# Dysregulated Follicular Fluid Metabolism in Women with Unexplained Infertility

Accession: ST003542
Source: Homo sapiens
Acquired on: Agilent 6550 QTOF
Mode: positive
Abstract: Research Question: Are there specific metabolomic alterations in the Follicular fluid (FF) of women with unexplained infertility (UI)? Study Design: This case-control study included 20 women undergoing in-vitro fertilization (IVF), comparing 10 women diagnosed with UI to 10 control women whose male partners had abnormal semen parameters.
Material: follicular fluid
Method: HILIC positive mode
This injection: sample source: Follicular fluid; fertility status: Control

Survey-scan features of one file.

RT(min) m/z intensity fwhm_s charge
11.73 378.1662 9.4e2 41 -
11.79 210.0743 4.8e3 49 -
11.79 155.0461 1.9e3 346 -
11.79 121.0736 1.1e3 103 -
11.88 244.1252 3.2e3 27 -
11.88 110.0586 3.0e3 32 -
11.88 204.1203 2.9e3 32 -
11.88 238.1090 2.5e3 81 -
11.88 349.1558 2.4e3 49 -
11.88 239.1457 1.5e3 190 -
11.88 456.8350 9.3e2 40 -
11.94 142.0859 1.6e3 27 -
11.94 129.9924 1.4e3 238 -
11.94 363.1720 1.2e3 129 -
11.94 206.0991 1.1e3 26 -
11.94 478.8170 1.0e3 106 -
11.94 225.1319 1.0e3 58 -
11.94 469.2454 9.5e2 98 -
12.02 258.1064 2.6e3 31 -
12.02 408.0918 2.0e3 17 -
12.02 242.1005 1.7e3 26 -
12.02 325.0472 1.6e3 49 -
12.02 172.1303 1.6e3 17 -
12.02 382.1685 1.6e3 39 -
12.02 250.1265 1.4e3 26 -
12.02 365.1328 1.2e3 18 -
12.02 440.2460 1.2e3 40 -
12.09 121.0374 6.0e3 43 -
12.09 226.0694 5.1e3 60 -
12.09 302.1114 4.1e3 35 -
12.09 303.0649 4.0e3 56 -
12.09 170.0859 1.4e3 57 -
12.09 278.1136 1.1e3 38 -
12.17 142.9995 2.9e3 335 -
12.17 172.0949 2.9e3 35 -
12.17 127.0375 2.0e3 65 -
12.17 168.0670 1.8e3 35 -
12.17 267.1276 1.6e3 62 -
12.17 367.1664 1.5e3 56 -
12.17 326.1257 1.3e3 52 -
12.17 367.1451 1.3e3 34 -
12.17 434.2390 1.1e3 86 -
12.17 174.1462 9.0e2 53 -
12.24 114.0639 2.9e3 31 -
12.24 202.0487 1.7e3 26 -
12.24 381.2130 1.2e3 48 -
12.24 377.2198 1.2e3 92 -
12.24 396.2139 1.1e3 59 -
12.24 193.1305 8.2e2 35 -
12.31 220.0790 6.2e3 25 -
12.31 261.0853 4.9e3 47 -
12.31 279.0951 4.8e3 31 -
12.31 288.1057 4.0e3 22 -
12.31 430.8577 3.9e3 436 -
12.31 146.0582 2.8e3 55 -
12.31 174.0758 2.6e3 34 -
12.31 174.0540 1.7e3 35 -
12.31 440.2353 1.4e3 86 -
12.31 260.1089 1.1e3 26 -
12.31 145.0970 1.0e3 51 -
12.38 294.1153 6.7e3 17 -
12.38 298.0928 5.1e3 22 -
12.38 581.2399 2.4e3 17 -
12.38 232.1155 1.9e3 126 -
12.38 368.1527 1.7e3 35 -
12.38 301.1382 1.2e3 88 -
12.38 361.1560 1.1e3 120 -
12.38 171.0557 9.7e2 31 -
12.46 196.0587 3.4e3 35 -
12.46 328.1031 2.1e3 21 -
12.46 136.0396 1.8e3 31 -
12.46 188.0343 1.0e3 95 -
12.51 256.0789 8.0e3 30 -
12.51 126.0536 6.7e3 54 -
12.51 228.0860 2.0e3 22 -
12.51 229.1155 2.0e3 54 -
12.51 236.1100 1.8e3 21 -
12.51 222.1095 1.7e3 125 -
12.51 171.0747 1.3e3 68 -
12.51 162.0572 1.3e3 82 -
12.51 240.0869 1.2e3 235 -
12.51 180.0644 1.1e3 37 -
12.51 142.0488 1.0e3 21 -
12.60 206.1148 2.2e3 26 -
12.60 238.1059 1.7e3 17 -
12.60 334.1399 1.6e3 154 -
12.60 141.0644 1.4e3 192 -
12.60 306.1484 1.3e3 43 -
12.60 304.1455 1.2e3 60 -
12.60 414.1724 1.2e3 22 -
12.60 245.1102 1.1e3 17 -
12.60 290.2661 9.6e2 47 -
12.66 120.0643 8.1e3 47 -
12.66 246.0937 2.9e3 78 -
12.66 423.1689 1.5e3 17 -
12.66 182.0424 1.4e3 16 -
12.66 108.0437 1.1e3 29 -
12.66 173.0888 1.0e3 42 -
12.66 247.1644 9.4e2 34 -
12.74 184.0698 7.6e3 51 -
12.74 202.0690 1.8e3 20 -
12.74 324.1916 1.6e3 134 -
12.81 358.1581 5.4e3 17 -
12.81 314.0821 3.6e3 25 -
12.81 241.0790 1.6e3 36 -
12.81 200.0536 1.3e3 34 -
12.81 203.1006 9.8e2 25 -
12.88 388.1655 2.6e3 20 -
12.88 170.0809 2.5e3 68 -
12.88 440.2370 1.6e3 37 -
12.88 131.0807 1.5e3 30 -
12.88 333.1815 1.4e3 33 -
12.88 287.1298 1.2e3 73 -
12.94 197.0901 8.1e3 24 -
12.94 242.1122 7.2e3 24 -
12.94 495.2622 6.6e3 24 -
12.94 327.1158 6.6e3 26 -
12.94 190.1047 5.1e3 60 -
12.94 201.0862 4.7e3 34 -
12.94 113.0697 3.4e3 186 -
12.94 424.1262 2.5e3 21 -
12.94 151.0853 2.3e3 47 -
12.94 328.1351 2.0e3 79 -
12.94 462.2679 1.3e3 80 -
12.94 410.2146 1.0e3 33 -
13.02 427.1669 6.0e3 24 -
13.02 347.1410 3.2e3 34 -
13.02 224.0983 2.2e3 20 -
13.02 220.1148 1.9e3 109 -
13.02 178.0239 1.9e3 428 -
13.02 122.0588 1.8e3 33 -
13.02 449.2439 1.2e3 78 -
13.02 200.0698 1.0e3 20 -
13.08 428.1635 7.3e3 30 1
13.08 206.1011 4.3e3 42 -
13.08 215.0994 2.1e3 54 -
13.08 363.2028 1.9e3 237 -
13.08 214.1159 1.8e3 17 -
13.08 313.1399 1.4e3 244 -
13.08 383.2292 1.2e3 176 -
13.08 214.0693 1.1e3 26 -
13.08 160.1312 1.0e3 36 -
13.15 146.0430 7.8e3 34 -
13.15 584.2004 3.2e3 21 -
13.15 478.2293 1.9e3 350 -
13.15 269.1126 1.8e3 275 -
13.15 300.1505 1.8e3 42 -
13.15 431.1910 1.3e3 266 -
13.15 436.2229 1.1e3 39 -
13.21 277.1024 8.3e3 26 -
13.21 259.0911 6.8e3 26 -
13.21 250.0873 4.9e3 22 -
13.21 106.0487 3.7e3 21 -
13.21 232.0791 3.4e3 44 -
13.21 404.1614 3.0e3 18 -
13.21 496.2409 2.8e3 218 -
13.21 482.2595 2.8e3 424 -
13.21 374.1535 2.8e3 22 -
13.21 104.0692 2.7e3 29 -
13.21 100.0382 2.0e3 29 -
13.21 523.2858 1.6e3 335 -
13.21 201.1206 1.6e3 293 -
13.21 436.0858 1.4e3 45 -
13.21 336.8908 1.3e3 159 -
13.21 138.0260 1.3e3 144 -
13.21 412.2243 1.1e3 94 -
13.31 330.1448 4.1e3 289 -
13.31 379.1974 3.8e3 424 -
13.31 211.0696 3.5e3 26 -
13.31 426.2182 3.4e3 292 -
13.31 260.0936 2.3e3 125 -
13.31 384.1122 2.1e3 231 -
13.31 314.1294 2.0e3 56 -
13.31 200.0920 1.8e3 110 -
13.31 341.1338 1.8e3 123 -
13.31 460.8220 1.6e3 61 -
13.31 228.0887 1.3e3 29 -
13.31 477.2520 1.3e3 261 -
13.31 432.1474 1.2e3 28 -
13.31 490.2275 1.2e3 44 -
13.31 301.1179 1.2e3 112 -
13.37 424.1709 6.4e3 32 -
13.37 494.2595 5.7e3 426 -
13.37 286.1293 4.4e3 363 -
13.37 437.2021 3.4e3 231 1
13.37 132.1001 3.3e3 28 -
13.37 325.1401 2.9e3 81 -
13.37 257.0216 2.8e3 103 -
13.37 436.8616 2.7e3 493 -
13.37 367.1607 2.6e3 42 -
13.37 290.1204 2.5e3 73 -
13.37 231.0952 2.1e3 49 -
13.37 565.2962 2.0e3 350 -
13.37 310.9732 2.0e3 21 -
13.37 510.2557 2.0e3 335 -
13.37 327.1722 1.8e3 138 -
13.37 278.1100 1.5e3 56 -
13.37 169.0335 1.4e3 21 -
13.37 229.0950 1.2e3 90 -
13.37 301.1377 1.2e3 18 -
